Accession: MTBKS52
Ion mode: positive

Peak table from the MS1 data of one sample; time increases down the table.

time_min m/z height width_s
17.24 625.637 3.8e1 5
17.24 573.502 3.6e1 5
17.24 703.689 3.3e1 5
17.24 532.481 3.1e1 5
17.24 673.889 1.5e1 6
17.24 393.304 1.4e1 7
17.25 526.523 5.3e1 10
17.25 534.495 5.0e1 21
17.25 522.499 4.2e1 11
17.25 496.487 3.4e1 5
17.25 525.514 2.8e1 6
17.25 667.579 2.8e1 5
17.25 518.458 2.2e1 5
17.25 365.883 2.1e1 7
17.25 569.843 1.7e1 8
17.25 508.930 1.5e1 3
17.25 493.444 1.5e1 5
17.26 603.554 5.6e1 22
17.26 629.560 4.4e1 4
17.26 691.688 2.8e1 8
17.26 853.445 1.9e1 5
17.26 543.456 1.8e1 6
17.26 339.345 1.7e1 6
17.27 635.622 6.7e1 8
17.27 413.271 4.7e1 5
17.27 693.711 4.0e1 5
17.27 182.190 3.8e1 38
17.27 599.514 3.5e1 3
17.27 355.284 2.9e1 11
17.27 482.452 2.6e1 6
17.27 427.293 1.8e1 4
17.27 933.521 1.8e1 3
17.28 642.583 5.8e1 11
17.28 548.513 5.4e1 4
17.28 487.358 4.3e1 12
17.28 669.601 4.0e1 4
17.28 544.471 2.9e1 5
17.28 758.737 2.4e1 5
17.28 784.742 1.9e1 4
17.28 467.426 1.5e1 5
17.28 704.688 6.6e1 4
17.28 702.684 5.3e1 5
17.28 661.629 4.9e1 12
17.28 510.494 4.8e1 8
17.28 549.511 4.5e1 7
17.28 362.922 4.1e1 5
17.28 597.614 4.1e1 4
17.28 659.623 4.1e1 8
17.28 229.138 3.7e1 7
17.28 555.558 3.7e1 3
17.28 420.319 3.0e1 8
17.28 717.705 2.7e1 4
17.28 556.477 2.4e1 4
17.28 484.484 2.2e1 6
17.28 466.430 1.5e1 7
17.29 574.528 5.4e1 6
17.29 399.306 5.2e1 10
17.29 551.524 5.1e1 24
17.29 688.667 5.0e1 4
17.29 698.653 4.4e1 6
17.29 512.506 3.7e1 6
17.29 566.884 2.6e1 12
17.29 595.472 1.6e1 4
17.29 440.940 1.5e1 4
17.30 670.613 5.1e1 17
17.30 574.524 5.0e1 11
17.30 422.331 4.5e1 3
17.30 587.512 4.1e1 5
17.30 775.532 3.7e1 3
17.30 575.513 3.6e1 4
17.30 546.500 3.5e1 3
17.30 575.404 3.4e1 8
17.30 102.128 3.2e1 31
17.30 802.790 2.5e1 5
17.30 495.462 2.2e1 9
17.30 197.974 2.1e1 17
17.30 909.781 1.5e1 7
17.31 706.690 5.9e1 6
17.31 645.596 5.4e1 6
17.31 687.650 2.9e1 8
17.31 772.743 2.4e1 6
17.31 773.779 1.9e1 4
17.31 702.852 1.8e1 9
17.32 540.544 6.2e1 23
17.32 522.491 5.2e1 28
17.32 129.987 4.6e1 48
17.32 570.466 2.6e1 5
17.32 571.591 1.7e1 9
17.33 635.614 6.1e1 3
17.33 362.927 4.5e1 4
17.33 671.621 3.6e1 5
17.33 732.733 3.5e1 4
17.33 479.435 1.4e1 4
17.34 688.653 6.3e1 5
17.34 567.561 4.9e1 4
17.34 673.631 3.7e1 3
17.34 587.525 3.5e1 9
17.34 667.596 2.9e1 5
17.34 685.631 2.9e1 7
17.34 558.489 2.8e1 7
17.34 506.465 2.7e1 9
17.34 754.711 2.5e1 5
17.34 588.540 6.3e1 17
17.34 548.507 5.3e1 3
17.34 545.467 2.9e1 11
17.34 541.555 2.6e1 9
17.34 433.326 2.4e1 3
17.34 544.484 2.4e1 5
17.34 530.830 1.9e1 4
17.34 315.179 1.4e1 4
17.35 562.523 6.3e1 12
17.35 656.598 5.3e1 7
17.35 659.608 4.8e1 9
17.35 665.668 4.1e1 4
17.35 496.481 3.4e1 4
17.35 533.470 2.5e1 5
17.35 605.897 2.3e1 10
17.35 834.742 1.6e1 4
17.35 471.322 1.6e1 3
17.36 430.907 6.0e1 13
17.36 643.593 4.4e1 6
17.36 612.630 3.6e1 6
17.36 634.862 2.5e1 3
17.36 170.094 1.4e1 3
17.37 546.486 5.1e1 4
17.37 615.555 4.3e1 4
17.37 455.310 4.3e1 10
17.37 577.533 4.2e1 5
17.37 469.925 4.0e1 9
17.37 537.905 2.5e1 16
17.37 124.086 2.1e1 10
17.38 649.628 6.2e1 9
17.38 718.695 4.9e1 3
17.38 651.645 4.7e1 7
17.38 601.535 4.6e1 7
17.38 682.640 4.6e1 7
17.38 520.483 3.7e1 10
17.38 746.725 3.6e1 6
17.38 229.138 3.6e1 5
17.38 584.508 3.2e1 3
17.38 217.102 2.4e1 12
17.38 326.874 2.3e1 12
17.38 509.481 2.3e1 5
17.38 519.456 1.9e1 6
17.38 427.299 1.9e1 4
17.39 614.548 6.0e1 4
17.39 690.681 5.9e1 7
17.39 631.585 5.7e1 3
17.39 697.661 3.3e1 5
17.39 740.697 2.9e1 6
17.39 355.275 2.9e1 4
17.39 186.144 2.6e1 8
17.39 102.091 2.3e1 10
17.39 689.677 2.1e1 5
17.39 495.472 1.8e1 5
17.39 527.527 1.8e1 3
17.39 591.558 6.4e1 14
17.39 524.510 5.5e1 13
17.39 273.163 5.1e1 7
17.39 716.683 4.7e1 3
17.39 532.484 3.8e1 6
17.39 549.519 3.8e1 3
17.39 722.684 3.6e1 4
17.39 605.876 2.2e1 4
17.40 603.545 5.8e1 7
17.40 686.642 5.0e1 13
17.40 601.544 4.1e1 7
17.40 419.317 3.7e1 6
17.40 714.682 3.6e1 6
17.40 572.507 3.6e1 12
17.40 707.695 3.4e1 6
17.40 401.940 3.4e1 3
17.41 704.683 6.0e1 4
17.41 579.553 6.0e1 4
17.41 575.534 4.3e1 8
17.41 679.679 3.2e1 4
17.41 496.474 3.1e1 4
17.41 655.576 3.0e1 5
17.41 215.123 2.9e1 6
17.42 672.633 6.8e1 16
17.42 654.581 3.9e1 7
17.42 561.514 3.2e1 5
17.42 683.627 2.6e1 5
17.42 541.545 2.2e1 6
17.42 492.435 1.9e1 4
17.43 581.563 6.2e1 4
17.43 759.385 4.2e1 4
17.43 523.495 3.1e1 21
17.43 507.469 1.8e1 6
17.44 562.531 5.9e1 5
17.44 845.556 5.7e1 2
17.44 765.441 5.4e1 3
17.44 839.445 5.2e1 4
17.44 707.394 4.5e1 3
17.44 675.652 4.4e1 6
17.44 748.434 3.9e1 3
17.44 611.620 3.7e1 7
17.44 1023.656 3.3e1 4
17.44 859.605 3.2e1 2
17.44 965.408 2.4e1 4
17.44 738.682 2.1e1 5
17.44 504.431 1.8e1 7
17.45 637.635 6.2e1 18
17.45 725.399 6.0e1 4
17.45 1221.746 5.6e1 4
17.45 273.167 5.3e1 34
17.45 691.680 4.3e1 5
17.45 546.498 3.7e1 5
17.45 933.495 3.2e1 3
17.45 712.666 3.0e1 6
17.45 584.601 2.9e1 6
17.45 399.310 2.9e1 2
17.45 511.499 2.5e1 7
17.45 745.740 1.8e1 4
17.45 642.584 5.7e1 14
17.45 615.529 5.1e1 4
17.45 732.713 3.6e1 8
17.45 533.480 2.7e1 10
17.45 527.530 2.3e1 4
17.46 720.728 3.9e1 6
17.46 422.352 1.9e1 4
17.46 752.688 1.7e1 4
17.46 703.558 1.4e1 3
17.47 441.297 6.2e1 15
17.47 623.625 6.2e1 7
17.47 338.336 4.5e1 9
17.47 663.649 4.1e1 5
17.47 512.510 4.1e1 17
17.47 623.419 3.5e1 3
17.47 498.488 3.2e1 4
17.47 754.693 2.6e1 4
17.47 514.534 1.8e1 4
17.48 702.676 5.9e1 4
17.48 563.526 4.1e1 6
17.48 586.530 3.8e1 12
17.48 496.476 3.5e1 8
17.48 541.538 3.0e1 4
17.48 498.498 2.8e1 7
17.48 547.502 2.7e1 5
17.48 186.150 1.7e1 4
17.49 696.655 4.9e1 10
17.49 615.553 4.8e1 5
17.49 629.563 4.2e1 11
17.49 681.691 3.8e1 6
17.49 537.515 3.3e1 4
17.49 653.564 3.1e1 5
17.49 509.475 2.8e1 6
17.49 505.444 1.9e1 7
17.50 688.660 5.9e1 8
17.50 536.507 5.6e1 11
17.50 583.592 3.8e1 14
17.50 736.694 3.6e1 6
17.50 549.515 3.5e1 3
17.50 685.635 3.2e1 4
17.50 494.466 2.9e1 21
17.50 748.746 2.3e1 8
17.50 478.433 1.6e1 7
17.50 486.502 1.5e1 4
17.50 359.236 1.4e1 7
17.50 676.664 6.7e1 3
17.50 621.604 6.3e1 11
17.50 686.647 5.1e1 15
17.50 413.268 4.3e1 10
17.50 215.125 3.4e1 3
17.50 525.515 3.2e1 9
17.50 521.475 2.6e1 4
17.51 565.542 6.0e1 15
17.51 522.498 5.8e1 10
17.51 698.650 4.1e1 10
17.51 508.482 3.4e1 16
17.51 699.648 3.0e1 3
17.51 597.501 2.5e1 3
17.51 528.532 2.4e1 6
17.51 571.487 2.1e1 4
17.51 741.863 1.8e1 2
17.52 540.541 6.0e1 25
17.52 706.704 5.9e1 3
17.52 574.524 5.1e1 10
17.52 657.595 3.7e1 8
17.52 598.507 3.3e1 5
17.52 573.507 3.0e1 6
17.52 542.555 2.9e1 8
17.52 508.926 2.4e1 5
17.52 605.888 2.3e1 7
17.52 757.722 1.5e1 5
17.52 517.435 1.4e1 5
17.53 617.573 5.4e1 7
17.53 567.555 5.2e1 19
17.53 589.536 5.1e1 35
17.53 643.580 5.0e1 7
17.53 641.571 4.2e1 5
17.53 572.507 3.9e1 4
17.53 229.140 3.6e1 21
17.53 561.518 3.2e1 4
17.53 555.564 3.2e1 9
17.53 687.641 2.9e1 4
17.53 727.679 2.4e1 4
17.53 959.571 2.2e1 5
17.54 704.676 6.4e1 7
17.54 617.565 5.8e1 10
17.54 621.594 5.6e1 10
17.54 558.489 2.9e1 6
17.54 809.842 1.9e1 5
17.54 217.104 1.7e1 6
17.54 583.482 1.4e1 6
17.55 682.625 4.9e1 3
17.55 670.615 4.7e1 6
17.55 534.491 4.5e1 11
17.55 539.534 4.2e1 9
17.55 523.487 2.7e1 2
17.55 440.940 1.9e1 6
17.55 613.623 1.9e1 4
17.55 513.514 1.7e1 3
17.56 647.613 6.6e1 5
17.56 622.436 5.6e1 7
17.56 548.509 5.3e1 16
17.56 614.548 4.5e1 5
17.56 551.528 4.1e1 6
17.56 732.733 3.7e1 6
17.56 215.121 2.9e1 3
17.56 559.495 2.8e1 6
17.56 533.471 2.5e1 6
17.56 1021.640 6.3e1 5
17.56 702.664 6.0e1 8
17.56 718.693 5.0e1 7
17.56 615.547 4.2e1 6
17.56 570.591 3.1e1 11
17.56 497.475 2.0e1 3
17.56 665.550 1.8e1 5
17.57 619.578 6.0e1 2
17.57 579.550 5.1e1 5
17.57 560.506 4.6e1 5
17.57 600.538 4.6e1 5
17.57 684.639 4.0e1 4
17.57 546.490 3.8e1 15
17.57 520.480 3.7e1 4
17.57 679.679 3.0e1 5
17.57 752.707 1.8e1 3
17.58 630.577 5.9e1 5
17.58 651.642 4.3e1 5
17.58 186.147 3.9e1 7
17.58 304.971 3.2e1 11
17.58 326.876 3.1e1 9
17.58 766.707 2.5e1 8
17.58 462.846 1.6e1 8
17.59 557.469 1.6e1 3
17.60 102.127 5.1e1 6
17.60 521.485 1.9e1 8
17.61 129.989 4.6e1 11
17.61 731.704 3.3e1 4
17.61 197.972 2.6e1 7
17.61 523.495 2.0e1 6
17.61 588.531 4.7e1 7
17.61 656.600 4.2e1 4
17.61 628.575 4.2e1 6
17.61 105.955 4.1e1 4
17.61 655.582 3.5e1 7
17.61 197.976 1.9e1 9
17.61 507.463 1.7e1 7
17.61 112.084 1.3e1 5
17.62 573.494 3.3e1 7
17.62 841.787 2.9e1 5
17.62 1249.723 2.2e1 3
17.62 442.296 1.7e1 7
17.63 670.623 4.4e1 4
17.63 712.651 3.5e1 5
17.63 102.088 2.1e1 13
17.63 722.410 2.1e1 7
17.63 822.961 1.6e1 5
17.64 401.934 5.4e1 13
17.65 537.911 6.2e1 5
17.65 688.638 5.9e1 6
17.65 716.684 4.1e1 6
17.65 625.634 3.3e1 3
17.65 909.786 2.7e1 6
17.65 719.686 2.6e1 4
17.65 723.697 2.4e1 3
17.66 628.561 5.2e1 5
17.66 649.632 4.6e1 4
17.66 1142.718 4.4e1 10
17.66 540.549 4.1e1 6
17.66 573.504 2.5e1 5
17.66 1179.776 2.2e1 4
17.66 803.790 2.0e1 5
17.67 658.607 5.1e1 5
17.67 1081.779 3.4e1 4
17.67 771.829 2.5e1 3
17.67 215.127 2.4e1 6
17.67 1310.680 2.0e1 3
17.67 338.334 1.8e1 4
17.67 569.469 1.6e1 4
17.67 1021.644 5.8e1 9
17.67 1314.751 4.7e1 7
17.67 609.452 4.4e1 3
17.67 530.840 3.8e1 4
17.67 1217.763 3.6e1 8
17.67 1346.677 2.9e1 4
17.67 1215.757 2.8e1 3
17.67 520.477 2.5e1 3
17.67 1586.666 2.5e1 6
